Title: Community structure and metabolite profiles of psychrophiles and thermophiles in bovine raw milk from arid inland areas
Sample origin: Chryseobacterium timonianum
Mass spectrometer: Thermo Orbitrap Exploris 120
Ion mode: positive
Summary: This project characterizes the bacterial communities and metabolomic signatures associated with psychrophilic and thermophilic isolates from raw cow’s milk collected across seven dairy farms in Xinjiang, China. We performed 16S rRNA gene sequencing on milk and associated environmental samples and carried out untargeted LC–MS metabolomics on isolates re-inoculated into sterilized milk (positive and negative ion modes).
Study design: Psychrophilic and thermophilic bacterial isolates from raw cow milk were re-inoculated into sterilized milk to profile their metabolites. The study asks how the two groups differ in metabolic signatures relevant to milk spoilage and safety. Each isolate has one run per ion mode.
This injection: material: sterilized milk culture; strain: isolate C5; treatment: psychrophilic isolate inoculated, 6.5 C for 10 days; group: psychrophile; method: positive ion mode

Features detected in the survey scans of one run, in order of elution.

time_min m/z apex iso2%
5.27 241.2362 8.4e4 -
5.27 459.3806 6.1e4 -
5.28 258.2434 1.5e5 -
5.28 651.0085 7.8e4 -
5.28 444.2233 6.6e4 -
5.28 789.6199 5.6e4 -
5.28 449.2446 3.7e5 -
5.28 102.0341 2.7e5 -
5.28 574.3613 6.6e4 -
5.29 540.2200 2.0e5 -
5.29 172.1700 1.0e5 -
5.29 439.2605 7.7e4 -
5.29 267.7852 5.3e4 -
5.29 225.1968 7.0e4 -
5.29 430.6542 5.4e4 -
5.29 361.2364 5.0e4 -
5.29 562.2021 1.3e5 -
5.29 247.1787 8.9e4 -
5.29 293.1733 5.7e4 -
5.29 394.0375 5.5e4 -
5.30 207.1749 1.2e5 -
5.30 304.3083 5.6e4 -
5.30 210.1858 4.2e5 -
5.30 299.1858 5.5e4 -
5.30 317.1967 5.3e4 -
5.30 542.8432 4.8e4 -
5.31 413.3789 5.0e4 -
5.31 267.0611 6.5e4 -
5.32 310.2724 2.8e5 -
5.32 110.5221 2.7e5 -
5.32 258.2799 1.0e5 -
5.32 152.0071 7.3e4 -
5.32 244.2280 5.2e4 -
5.32 180.0385 5.1e4 -
5.32 835.5262 4.9e4 -
5.32 715.5113 4.7e4 -
5.32 167.1071 1.3e5 -
5.32 339.3743 1.0e5 -
5.32 496.3412 7.3e4 -
5.32 321.2771 5.8e4 -
5.32 323.7443 5.7e4 -
5.32 476.3702 5.5e4 -
5.33 509.1001 3.6e5 -
5.33 847.5027 9.1e4 -
5.33 384.2909 6.2e4 -
5.33 352.1248 5.5e4 -
5.33 313.2747 5.0e4 -
5.33 214.2536 4.2e5 -
5.33 379.0936 1.2e5 -
5.33 315.6317 8.7e4 -
5.33 229.1229 6.2e4 -
5.34 421.2496 2.7e5 -
5.34 367.0758 2.5e5 -
5.34 323.4935 1.1e5 -
5.34 463.1727 6.8e4 -
5.34 397.1045 6.0e4 -
5.34 441.1918 5.2e4 -
5.34 401.0455 5.1e4 -
5.34 354.2991 1.4e5 -
5.34 182.5882 8.3e4 -
5.34 184.4859 6.3e4 -
5.34 302.3064 5.9e4 -
5.34 135.1172 4.8e4 -
5.35 112.5200 7.1e4 -
5.35 119.0858 6.1e4 -
5.35 230.1405 5.2e4 -
5.35 267.9860 5.2e4 -
5.35 473.3639 2.8e5 -
5.35 230.2485 1.9e5 -
5.35 252.1850 1.4e5 -
5.35 260.0043 1.1e5 -
5.35 133.1015 8.1e4 -
5.35 242.2850 8.0e4 -
5.35 430.6542 7.7e4 -
5.35 422.2533 6.8e4 -
5.35 471.4535 6.7e4 -
5.35 335.0861 5.5e4 -
5.36 317.0750 3.2e5 -
5.36 328.1216 9.0e4 -
5.36 183.1749 6.6e4 -
5.36 263.1630 5.9e4 -
5.36 147.1172 5.7e4 -
5.36 384.6105 5.7e4 -
5.36 273.2543 2.1e5 -
5.36 350.9368 1.7e5 -
5.36 323.2426 1.4e5 -
5.36 469.1806 1.0e5 -
5.36 295.2275 8.1e4 -
5.36 315.4313 6.7e4 -
5.36 301.0310 6.3e4 -
5.36 369.9345 6.2e4 -
5.36 151.0758 5.8e4 -
5.36 151.1485 5.8e4 -
5.36 251.1647 5.4e4 -
5.36 197.1178 5.4e4 -
5.36 308.0930 5.1e4 -
5.37 286.2021 2.1e5 -
5.37 268.1891 1.7e5 -
5.37 109.1014 1.7e5 -
5.37 435.2292 1.4e5 -
5.37 115.9644 9.7e4 -
5.37 308.1532 9.6e4 -
5.37 330.2506 9.3e4 -
5.37 162.0750 6.6e4 -
5.37 200.1471 6.6e4 -
5.37 223.1699 6.3e4 -
5.37 425.1973 5.5e4 -
5.37 415.1726 1.2e5 -
5.37 107.0494 1.0e5 -
5.37 227.1263 7.6e4 -
5.37 269.2119 7.0e4 -
5.37 245.1754 6.0e4 -
5.37 260.2231 5.1e4 -
5.38 423.2652 4.0e5 -
5.38 135.0808 1.5e5 -
5.38 387.3231 9.5e4 -
5.38 266.1526 9.2e4 -
5.38 399.3602 8.5e4 -
5.38 330.5014 5.6e4 -
5.38 384.2758 7.0e4 -
5.38 369.6000 6.9e4 -
5.38 313.1997 4.8e4 -
5.38 117.9598 4.8e4 -
5.39 200.2379 1.2e5 -
5.39 274.0929 5.4e4 -
5.39 336.9302 2.3e5 -
5.39 362.3277 1.5e5 -
5.39 321.5857 1.2e5 -
5.40 306.2801 3.6e5 -
5.40 503.8885 2.7e5 -
5.40 272.2592 2.5e5 -
5.40 528.2654 6.6e4 -
5.40 263.0604 5.2e4 -
5.40 254.2122 2.9e5 -
5.40 319.2028 5.8e4 -
5.40 273.1355 4.9e4 -
5.41 272.2229 2.3e5 -
5.41 195.1021 9.1e4 -
5.41 248.1441 5.3e4 -
5.41 237.1493 6.8e4 -
5.41 294.2051 6.7e4 -
5.41 424.1227 6.0e4 -
5.41 165.0915 5.6e4 -
5.41 419.1675 4.8e4 -
5.42 262.1787 2.6e5 -
5.42 192.1389 1.3e5 -
5.42 240.1966 1.3e5 -
5.42 258.2799 1.1e5 -
5.42 268.2642 8.9e4 -
5.42 504.8917 7.6e4 -
5.42 323.7443 5.7e4 -
5.42 320.1866 6.1e4 -
5.42 200.1651 5.7e4 -
5.43 509.2772 1.5e5 -
5.43 330.5013 5.4e4 -
5.43 390.3590 4.9e4 -
5.44 346.3327 1.9e5 -
5.44 480.2451 7.0e4 -
5.44 519.4381 5.1e4 -
5.44 485.2006 1.9e5 -
5.44 281.0252 1.5e5 -
5.44 339.3268 1.1e5 -
5.44 283.0223 8.2e4 -
5.44 260.0649 1.5e5 -
5.44 135.0812 8.2e4 -
5.45 330.3013 1.7e5 -
5.46 554.2361 1.8e5 -
5.46 576.2182 1.3e5 -
5.46 266.1737 5.1e4 -
5.46 181.1229 9.2e4 -
5.47 847.7015 9.2e4 -
5.47 293.1017 5.6e4 -
5.48 224.0636 1.0e5 -
5.48 225.0612 7.9e4 -
5.48 321.9204 5.2e4 -
5.49 305.1604 2.1e5 -
5.49 401.2968 1.4e5 -
5.49 403.2945 1.1e5 -
5.49 424.3223 7.9e4 -
5.49 381.3125 6.6e4 -
5.49 259.1547 6.2e4 -
5.49 185.0814 6.1e4 -
5.49 327.1425 3.1e5 -
5.49 252.1390 6.2e4 -
5.49 175.1122 5.4e4 -
5.50 140.0685 2.1e5 -
5.50 391.2105 1.6e5 -
5.51 321.1470 1.1e5 -
5.51 255.1598 9.9e4 -
5.51 455.2077 7.4e4 -
5.51 439.2128 5.8e4 -
5.51 419.2338 6.3e4 -
5.51 386.2548 5.8e4 -
5.51 847.4998 9.3e4 -
5.51 277.1680 5.1e4 -
5.52 286.3113 2.1e5 -
5.52 362.3277 1.4e5 -
5.52 302.2700 3.6e5 -
5.52 179.1071 6.7e4 -
5.53 346.2963 1.8e5 -
5.53 374.2719 7.5e4 -
5.53 368.3148 6.3e4 -
5.53 261.1944 5.4e4 -
5.53 327.1061 1.2e5 -
5.53 665.2680 7.5e4 -
5.53 359.2416 5.9e4 -
5.54 423.2181 1.7e5 -
5.54 112.5201 8.3e4 -
5.54 687.2505 5.6e4 -
5.54 390.3591 1.2e5 -
5.54 144.9572 1.1e5 -
5.54 197.1654 5.8e4 -
5.55 350.2523 5.4e4 -
5.55 291.1712 5.2e4 -
5.55 270.1602 4.7e4 -
5.56 397.1042 2.5e5 -
5.56 573.0778 2.3e5 16
5.56 337.0829 1.3e5 -
5.56 487.1183 1.1e5 -
5.56 385.0864 1.0e5 -
5.56 580.1798 3.7e5 13
5.56 367.0757 1.8e5 -
5.56 429.1884 4.8e4 -
5.57 483.1966 9.1e4 -
5.57 381.3124 8.5e4 -
5.57 238.1080 6.0e4 -
5.57 139.9883 2.1e5 -
5.57 403.2945 1.8e5 -
5.57 429.2238 8.1e4 -
5.57 271.2275 6.0e4 -
5.58 416.1564 7.5e4 -
5.58 293.2331 5.1e4 -
5.58 316.2979 5.0e4 -
5.58 486.2532 8.4e4 -
5.58 352.1790 8.0e4 -
5.58 316.3464 5.9e4 -
5.58 454.1123 5.2e4 -
5.59 461.2144 3.6e5 -
5.59 297.1681 2.1e5 -
5.59 214.2536 1.3e5 -
5.59 525.2978 6.2e4 -
5.59 384.1299 5.9e4 -
5.59 334.2365 7.5e4 -
5.60 300.2904 1.6e5 -
5.60 275.1861 9.6e4 -
5.60 140.9861 6.2e4 -
5.60 444.2231 4.8e4 -
5.61 302.2698 2.4e5 -
5.61 280.1891 1.1e5 -
5.61 473.2166 9.3e4 -
5.61 258.2070 8.8e4 -
5.62 330.3012 1.2e5 -
5.62 328.2855 5.0e4 -
5.62 264.1942 2.0e5 -
5.62 490.1722 8.7e4 -
5.62 265.1054 7.8e4 -
5.62 587.3952 6.8e4 -
5.62 627.3881 6.3e4 -
5.62 473.1456 6.0e4 -
5.62 343.2105 1.2e5 -
5.62 141.9837 9.4e4 -
5.62 207.0181 9.1e4 -
5.62 623.9195 8.1e4 -
5.63 242.2122 2.6e5 -
5.63 271.1888 2.5e5 -
5.63 277.1803 1.2e5 -
5.63 249.2068 9.2e4 -
5.63 344.2806 8.3e4 -
5.63 262.1443 6.7e4 -
5.63 847.9016 5.8e4 -
5.63 516.8548 5.4e4 -
5.63 308.2958 5.0e4 -
5.63 299.1841 4.8e4 -
5.63 723.5894 3.6e5 -
5.63 316.3407 1.9e5 -
5.63 360.3482 1.6e5 -
5.63 286.2747 1.1e5 -
5.63 243.1021 6.5e4 -
5.63 280.1452 5.4e4 -
5.63 360.3291 5.4e4 -
5.63 440.3600 4.8e4 -
5.64 321.2180 2.3e5 -
5.64 425.1971 1.2e5 -
5.64 100.5130 8.2e4 -
5.64 229.1804 5.1e4 -
5.64 316.2977 1.7e5 -
5.64 571.2374 1.7e5 -
5.64 282.1607 9.7e4 -
5.64 307.1893 8.7e4 -
5.64 316.3532 7.1e4 -
5.64 162.9679 7.1e4 -
5.64 543.3118 5.9e4 -
5.64 262.2537 5.9e4 -
5.65 426.1074 2.3e5 -
5.65 404.1251 1.4e5 -
5.65 222.1492 5.4e4 -
5.65 566.2823 5.2e4 -
5.65 600.3313 1.1e5 -
5.65 156.9910 8.8e4 -
5.65 267.1963 8.3e4 -
5.65 363.1968 7.6e4 -
5.66 473.3193 6.1e4 -
5.66 549.1705 5.5e4 -
5.66 282.2799 5.1e4 -
5.66 100.5102 4.2e5 -
5.66 360.2807 7.2e4 -
5.66 253.1805 6.5e4 -
5.66 420.3336 6.4e4 -
5.66 593.9453 4.9e4 -
5.66 572.4367 4.7e4 -
5.67 460.2708 2.7e5 -
5.67 276.1943 1.9e5 -
5.67 254.2123 1.4e5 -
5.67 432.2388 9.3e4 -
5.67 266.1547 7.9e4 -
5.67 679.2838 7.2e4 -
5.67 453.1692 6.5e4 -
5.67 505.3084 6.0e4 -
5.67 330.5010 5.2e4 -
5.67 275.1630 5.2e4 -
5.67 116.9622 1.6e5 -
5.67 235.1699 7.6e4 -
5.67 215.1261 5.1e4 -
5.67 457.2232 4.8e4 -
5.67 237.1857 4.7e4 -
5.68 338.2675 9.3e4 -
5.68 412.4161 5.8e4 -
5.68 201.1967 5.8e4 -
5.68 319.2270 4.8e4 -
5.69 157.9889 4.2e5 -
5.69 277.1681 6.3e4 -
5.69 376.3430 2.4e5 -
5.69 357.2181 1.9e5 -
5.69 113.0170 1.6e5 -
5.69 240.1389 1.1e5 -
5.69 177.1279 8.4e4 -
5.69 407.3330 7.1e4 -
5.69 306.2802 7.1e4 -
5.69 393.6198 7.0e4 -
5.69 394.2880 5.7e4 -
5.70 566.3328 1.3e5 -
5.70 365.1736 7.2e4 -
5.70 263.1630 5.1e4 -
5.70 978.7703 4.9e4 -
5.70 338.3040 3.3e5 -
5.70 412.3069 2.7e5 -
5.70 376.0390 2.2e5 -
5.70 378.0363 2.1e5 30
5.70 544.3513 1.6e5 -
5.70 434.3206 1.4e5 -
5.70 443.2074 6.6e4 -
5.70 255.1599 5.5e4 -
5.70 270.1600 4.7e4 -
5.71 384.3119 1.8e5 -
5.71 343.3328 1.1e5 -
5.71 228.2692 9.3e4 -
5.71 404.3382 8.9e4 -
5.71 112.5200 8.4e4 -
5.71 561.3227 5.5e4 -
5.71 184.9860 2.4e5 -
5.71 277.2171 1.2e5 -
5.71 335.2206 1.1e5 -
5.71 382.3302 8.3e4 -
5.71 597.3776 5.7e4 -
5.71 140.9961 5.2e4 -
5.71 767.6164 5.0e4 -
5.72 358.2961 4.9e4 -
5.72 350.0466 2.1e5 -
5.72 352.0435 1.2e5 -
5.72 242.2850 8.8e4 -
5.72 852.5528 5.2e4 -
5.72 324.1603 1.5e5 -
5.72 330.3379 1.5e5 -
5.72 235.1334 7.8e4 -
5.72 223.0971 7.0e4 -
5.72 203.1799 5.9e4 -
5.72 420.3335 5.4e4 -
5.73 317.1370 1.6e5 -
5.73 177.0551 1.6e5 -
5.73 295.1739 7.6e4 -
5.73 514.2764 6.9e4 -
5.73 596.4227 5.1e4 -
5.73 299.2016 5.0e4 -
5.73 340.2855 3.6e5 -
5.73 265.1048 5.0e4 -
5.74 130.5219 1.1e5 -
5.74 113.0600 4.8e4 -
5.74 185.9839 3.1e5 -
5.74 297.1683 2.7e5 -
5.74 331.0033 2.2e5 -
5.74 435.2292 2.2e5 -
5.74 311.1862 1.9e5 -
5.74 380.2786 7.9e4 -
5.74 217.1230 5.4e4 -
5.75 330.3014 3.1e5 -
5.75 344.3170 2.2e5 -
5.75 423.2372 1.7e5 -
5.75 346.2740 1.4e5 -
5.75 251.0009 1.2e5 -
5.75 252.9979 7.8e4 -
